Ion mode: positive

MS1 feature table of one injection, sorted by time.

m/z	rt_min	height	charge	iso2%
529.452	14.45	3.9e1	-	-
241.886	14.45	3.3e1	-	-
394.358	14.45	3.1e1	-	-
440.363	14.46	6.0e1	-	-
496.425	14.46	5.2e1	-	-
451.402	14.46	3.5e1	-	-
153.955	14.47	3.6e1	-	-
284.909	14.47	3.4e1	-	-
484.390	14.48	7.9e1	-	-
440.428	14.48	5.8e1	-	-
584.480	14.48	4.1e1	-	-
452.414	14.49	1.1e2	-	-
492.452	14.49	4.1e1	-	-
487.379	14.49	3.6e1	-	-
411.373	14.49	3.1e1	-	-
462.415	14.49	4.0e1	-	-
672.544	14.49	3.9e1	-	-
174.963	14.49	3.0e1	-	-
243.886	14.50	5.4e1	-	-
443.336	14.50	3.8e1	-	-
439.407	14.50	3.5e1	-	-
154.969	14.50	3.3e1	-	-
570.469	14.51	9.3e1	-	-
243.889	14.51	5.0e1	-	-
436.392	14.51	3.8e1	-	-
421.360	14.51	3.5e1	-	-
514.446	14.51	3.2e1	-	-
424.378	14.52	6.7e1	-	-
335.277	14.52	4.7e1	-	-
512.416	14.53	4.6e1	-	-
379.314	14.53	3.4e1	-	-
600.468	14.53	3.3e1	-	-
149.954	14.54	5.8e1	-	-
498.404	14.54	5.6e1	1	-
571.469	14.54	4.0e1	-	-
151.954	14.54	3.7e1	-	-
659.524	14.54	3.7e1	-	-
394.349	14.54	3.5e1	-	-
149.025	14.54	4.5e1	-	-
628.511	14.54	4.4e1	-	-
483.410	14.54	4.4e1	-	-
419.344	14.54	3.2e1	-	-
407.334	14.54	3.2e1	-	-
165.986	14.55	3.5e1	-	-
658.509	14.56	7.7e1	-	-
488.422	14.56	4.1e1	-	-
534.505	14.56	3.6e1	1	-
241.890	14.56	3.5e1	-	-
448.395	14.56	3.4e1	-	-
485.400	14.57	4.0e1	-	-
401.289	14.57	3.5e1	-	-
542.439	14.58	4.7e1	-	-
615.503	14.58	4.5e1	-	-
424.373	14.59	6.5e1	1	-
494.814	14.59	3.2e1	-	-
703.539	14.59	3.0e1	-	-
529.448	14.60	5.6e1	-	-
512.424	14.60	4.7e1	-	-
545.314	14.60	3.9e1	-	-
530.474	14.60	3.8e1	-	-
440.434	14.60	3.8e1	-	-
538.532	14.60	3.3e1	-	-
284.915	14.61	5.1e1	-	-
527.438	14.61	4.5e1	-	-
466.438	14.62	8.4e1	-	-
674.471	14.62	4.9e1	-	-
504.459	14.62	4.3e1	-	-
468.459	14.62	3.9e1	-	-
367.192	14.62	3.4e1	-	-
464.424	14.63	6.3e1	-	-
450.407	14.63	4.9e1	-	-
542.432	14.63	4.5e1	-	-
570.462	14.64	1.2e2	1	-
145.958	14.64	4.1e1	-	-
174.958	14.64	3.0e1	-	-
580.577	14.64	3.0e1	-	-
564.552	14.64	3.0e1	-	-
143.962	14.65	9.4e1	-	-
467.433	14.65	3.4e1	-	-
421.357	14.65	3.1e1	-	-
490.437	14.65	5.6e1	-	-
141.959	14.65	3.7e1	-	-
379.309	14.66	3.7e1	-	-
451.405	14.67	3.6e1	-	-
475.422	14.68	5.1e1	-	-
548.510	14.68	3.7e1	-	-
572.447	14.69	5.5e1	-	-
440.430	14.69	5.1e1	-	-
142.994	14.69	3.2e1	-	-
552.559	14.69	3.1e1	-	-
476.426	14.70	6.8e1	-	-
485.394	14.70	3.8e1	-	-
410.358	14.71	7.5e1	-	-
443.339	14.71	4.1e1	-	-
241.888	14.71	3.5e1	-	-
424.380	14.71	6.7e1	1	-
408.368	14.71	4.7e1	-	-
436.390	14.71	3.6e1	-	-
508.483	14.71	3.5e1	-	-
594.601	14.71	3.1e1	-	-
141.957	14.72	4.0e1	-	-
379.305	14.72	3.7e1	-	-
336.292	14.72	3.2e1	-	-
440.370	14.73	7.0e1	-	-
506.482	14.73	5.2e1	-	-
149.024	14.73	3.3e1	-	-
659.513	14.73	3.3e1	-	-
620.615	14.73	3.2e1	-	-
474.413	14.73	3.1e1	-	-
186.984	14.74	7.4e1	-	-
536.520	14.74	4.1e1	-	-
478.425	14.75	1.1e2	-	-
256.266	14.75	6.5e1	-	-
498.407	14.75	6.0e1	-	-
469.322	14.75	4.7e1	-	-
790.596	14.75	4.1e1	-	-
493.458	14.75	3.3e1	-	-
606.594	14.75	3.3e1	-	-
570.469	14.76	9.2e1	-	-
408.363	14.76	5.9e1	-	-
284.914	14.76	5.5e1	-	-
149.957	14.76	5.2e1	-	-
445.322	14.76	3.8e1	-	-
156.993	14.76	3.3e1	-	-
102.510	14.76	3.0e1	-	-
464.417	14.76	8.0e1	-	-
584.489	14.76	5.2e1	-	-
468.388	14.76	5.0e1	-	-
488.423	14.77	4.2e1	-	-
451.395	14.77	3.6e1	-	-
470.471	14.77	3.4e1	-	-
703.550	14.77	3.0e1	-	-
614.497	14.78	9.0e1	-	-
396.343	14.78	5.4e1	-	-
493.451	14.78	4.6e1	-	-
616.471	14.78	3.7e1	-	-
245.884	14.78	3.6e1	-	-
672.522	14.78	3.1e1	-	-
391.291	14.78	3.1e1	-	-
462.409	14.79	3.9e1	-	-
534.505	14.80	3.8e1	-	-
578.577	14.80	3.3e1	-	-
366.325	14.81	5.3e1	-	-
524.509	14.81	4.5e1	-	-
421.356	14.81	4.2e1	-	-
491.443	14.81	3.7e1	-	-
590.562	14.81	3.2e1	-	-
484.391	14.82	9.3e1	-	-
335.281	14.82	4.8e1	-	-
519.470	14.82	3.5e1	-	-
411.361	14.82	3.4e1	-	-
505.464	14.82	3.4e1	-	-
540.458	14.82	6.9e1	-	-
476.427	14.82	6.1e1	-	-
566.564	14.82	4.1e1	-	-
578.565	14.82	3.5e1	-	-
512.424	14.83	6.3e1	-	-
560.517	14.83	4.3e1	-	-
141.985	14.84	7.8e1	-	-
518.467	14.84	4.7e1	-	-
542.449	14.85	5.7e1	-	-
426.406	14.85	4.3e1	-	-
571.483	14.85	4.3e1	-	-
588.556	14.85	3.4e1	-	-
672.540	14.85	3.4e1	-	-
487.374	14.86	5.4e1	-	-
521.483	14.86	3.0e1	-	-
141.989	14.87	7.2e1	-	-
518.475	14.87	6.5e1	-	-
584.474	14.87	5.2e1	-	-
450.405	14.87	4.4e1	-	-
463.395	14.87	3.2e1	-	-
484.384	14.87	1.0e2	-	-
186.985	14.87	7.8e1	-	-
284.916	14.87	7.3e1	-	-
465.424	14.87	5.1e1	-	-
564.547	14.87	4.9e1	-	-
380.335	14.87	4.9e1	-	-
552.548	14.87	4.8e1	-	-
592.576	14.87	4.1e1	-	-
535.500	14.87	3.7e1	-	-
716.555	14.87	3.4e1	-	-
479.441	14.88	5.1e1	-	-
445.328	14.88	4.5e1	-	-
594.599	14.88	3.7e1	-	-
659.532	14.88	3.4e1	-	-
702.555	14.89	6.2e1	-	-
507.473	14.89	5.3e1	-	-
578.570	14.89	4.7e1	-	-
620.624	14.89	3.6e1	-	-
551.530	14.89	3.1e1	-	-
438.395	14.90	8.4e1	-	-
481.454	14.90	5.5e1	-	-
746.571	14.90	5.4e1	-	-
524.520	14.90	4.4e1	-	-
470.477	14.90	3.8e1	-	-
790.606	14.90	3.5e1	-	-
474.404	14.90	3.2e1	-	-
489.419	14.90	3.1e1	-	-
427.397	14.90	3.1e1	-	-
